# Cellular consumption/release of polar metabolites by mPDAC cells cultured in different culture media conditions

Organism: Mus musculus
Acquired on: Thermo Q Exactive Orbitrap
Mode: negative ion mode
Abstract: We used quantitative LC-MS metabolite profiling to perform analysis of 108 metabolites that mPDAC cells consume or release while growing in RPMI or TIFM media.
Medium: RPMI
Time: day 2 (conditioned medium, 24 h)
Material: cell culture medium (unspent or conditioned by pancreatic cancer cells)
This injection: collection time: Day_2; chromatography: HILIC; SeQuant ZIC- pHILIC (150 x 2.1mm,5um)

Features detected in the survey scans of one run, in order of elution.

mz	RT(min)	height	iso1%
185.029	2.54	3.8e4	-
201.115	2.54	3.3e4	-
638.050	2.54	3.2e4	-
144.963	2.54	3.1e4	-
226.020	2.54	2.9e4	-
206.084	2.54	2.1e4	-
202.110	2.56	2.2e4	-
145.050	2.58	5.5e4	-
411.093	2.58	4.1e4	-
128.073	2.58	3.0e4	-
117.930	2.60	1.3e5	-
114.935	2.60	4.8e4	-
424.001	2.60	2.8e4	-
129.071	2.60	2.5e4	-
215.094	2.60	2.3e4	-
335.016	2.60	2.0e4	-
213.965	2.62	5.4e4	-
227.131	2.62	3.9e4	-
239.999	2.62	3.8e4	-
93.009	2.62	1.9e4	-
208.936	2.64	1.2e5	-
112.986	2.64	4.7e4	-
140.073	2.64	2.7e4	-
199.009	2.66	1.3e5	10
174.956	2.66	6.5e4	-
210.933	2.66	5.2e4	-
200.131	2.66	2.7e4	-
273.129	2.66	2.4e4	-
146.989	2.66	2.2e4	-
137.988	2.66	1.9e4	-
173.959	2.68	1.1e5	-
203.004	2.68	3.3e4	-
176.896	2.68	2.3e4	-
135.046	2.70	5.6e4	-
159.516	2.70	3.5e4	-
187.063	2.70	2.5e4	-
160.951	2.70	2.4e4	-
137.992	2.70	2.2e4	-
242.105	2.70	1.9e4	-
118.905	2.72	1.7e5	-
160.898	2.72	9.9e4	-
164.892	2.72	3.8e4	-
173.996	2.72	3.2e4	-
117.066	2.72	2.4e4	-
195.090	2.72	1.9e4	-
116.908	2.74	1.6e5	-
235.955	2.74	1.4e5	-
162.895	2.74	1.1e5	-
232.926	2.74	1.1e5	-
120.902	2.74	6.1e4	-
224.896	2.74	5.5e4	-
222.899	2.74	5.2e4	-
242.009	2.74	3.6e4	-
94.978	2.74	3.3e4	-
194.941	2.74	2.6e4	-
174.988	2.74	2.3e4	-
236.955	2.74	2.2e4	-
313.933	2.74	2.2e4	-
134.896	2.74	2.0e4	-
91.023	2.76	6.5e4	-
179.013	2.76	4.4e4	-
192.068	2.76	3.3e4	-
171.013	2.78	1.7e5	11
154.949	2.78	7.3e4	-
102.057	2.78	5.2e4	-
164.048	2.78	3.6e4	-
159.518	2.78	3.0e4	-
147.013	2.82	8.3e4	-
344.980	2.82	2.6e4	-
233.926	2.82	2.5e4	-
147.031	2.82	1.9e4	-
138.021	2.82	1.9e4	-
310.904	2.84	3.8e4	30
376.894	2.84	2.0e4	-
76.971	2.88	1.2e5	-
162.961	2.88	3.3e4	-
337.901	2.88	2.5e4	-
173.047	2.88	1.9e4	-
545.028	2.90	6.5e4	-
139.065	2.90	6.1e4	-
99.009	2.90	3.1e4	-
138.989	2.92	6.1e4	-
196.912	2.92	3.4e4	-
307.122	2.92	2.4e4	-
103.016	2.92	2.0e4	-
335.014	2.92	1.9e4	-
91.031	2.94	3.8e4	-
158.084	2.94	2.2e4	-
553.803	2.94	2.0e4	-
81.046	2.94	2.0e4	-
273.885	2.96	1.1e5	9
350.863	2.96	6.4e4	32
270.891	2.96	3.9e4	-
424.000	2.96	2.7e4	-
115.041	2.98	8.6e4	-
159.513	2.98	3.4e4	-
414.879	2.98	2.6e4	-
297.919	2.98	2.5e4	-
320.898	3.00	3.7e4	-
138.972	3.00	2.3e4	-
178.052	3.02	3.9e4	-
480.868	3.02	2.1e4	-
485.137	3.04	2.3e4	-
182.961	3.08	2.4e4	-
86.000	3.10	4.7e4	-
423.964	3.10	2.7e4	-
638.032	3.10	2.6e4	-
246.963	3.10	2.1e4	-
865.168	3.12	2.3e4	-
104.004	3.12	2.1e4	-
398.876	3.12	2.0e4	-
457.229	3.12	1.9e4	-
164.985	3.14	3.6e4	-
334.981	3.14	2.5e4	-
499.153	3.14	2.3e4	-
114.020	3.14	1.9e4	-
197.105	3.18	1.2e5	-
168.052	3.18	2.0e4	-
75.000	3.24	2.7e4	-
553.805	3.24	2.5e4	-
99.926	3.24	2.1e4	-
188.988	3.26	7.8e4	-
75.015	3.26	5.5e4	-
75.004	3.26	4.0e4	-
98.950	3.26	2.7e4	-
424.005	3.28	3.1e4	-
335.013	3.28	1.9e4	-
140.979	3.30	2.2e4	-
159.513	3.34	3.2e4	-
638.042	3.34	2.7e4	-
90.010	3.34	2.1e4	-
380.908	3.36	3.1e4	-
129.093	3.36	2.2e4	-
423.972	3.38	2.7e4	-
163.989	3.38	1.9e4	-
143.109	3.40	1.1e5	-
154.089	3.40	8.7e4	-
171.014	3.40	5.3e4	-
104.004	3.40	2.5e4	-
133.925	3.43	2.6e4	-
248.082	3.43	2.5e4	-
379.912	3.43	1.9e4	-
132.924	3.45	2.1e5	-
163.114	3.45	1.2e5	18
115.077	3.45	8.4e4	-
115.922	3.45	3.0e4	-
165.042	3.45	2.4e4	-
423.939	3.45	2.1e4	-
334.991	3.45	2.0e4	-
662.395	3.45	1.9e4	-
149.062	3.45	1.9e4	-
75.017	3.47	4.4e4	-
336.330	3.47	3.2e4	-
372.159	3.47	2.8e4	-
753.649	3.47	2.6e4	-
171.104	3.47	2.3e4	-
75.026	3.47	2.1e4	-
260.131	3.47	2.0e4	-
135.046	3.49	2.0e5	-
164.048	3.49	1.2e5	18
99.009	3.49	7.7e4	-
130.932	3.49	4.6e4	-
187.063	3.49	3.6e4	-
159.510	3.49	3.4e4	-
285.128	3.49	3.3e4	-
175.099	3.49	2.2e4	-
158.084	3.51	1.4e5	-
307.122	3.51	1.3e5	-
200.131	3.51	1.0e5	-
192.068	3.51	9.6e4	-
309.104	3.51	6.6e4	-
101.061	3.51	6.3e4	-
141.925	3.51	5.1e4	-
214.146	3.51	5.0e4	-
178.967	3.51	3.9e4	-
171.068	3.51	3.8e4	-
133.088	3.51	3.5e4	-
157.088	3.51	3.1e4	-
393.044	3.51	3.1e4	-
236.058	3.51	3.1e4	-
131.072	3.51	3.0e4	-
157.052	3.51	3.0e4	-
215.116	3.51	3.0e4	-
123.057	3.51	2.8e4	-
137.968	3.51	2.7e4	-
172.099	3.51	2.5e4	-
206.084	3.51	2.5e4	-
545.028	3.53	1.1e5	39
75.015	3.53	4.0e4	-
241.121	3.53	3.2e4	-
143.072	3.53	3.0e4	-
149.002	3.53	2.5e4	-
185.083	3.53	2.4e4	-
241.085	3.53	2.1e4	-
162.904	3.55	9.2e4	-
164.901	3.55	6.1e4	-
194.078	3.55	3.8e4	-
75.003	3.55	3.6e4	-
190.056	3.55	3.0e4	-
192.992	3.55	2.6e4	-
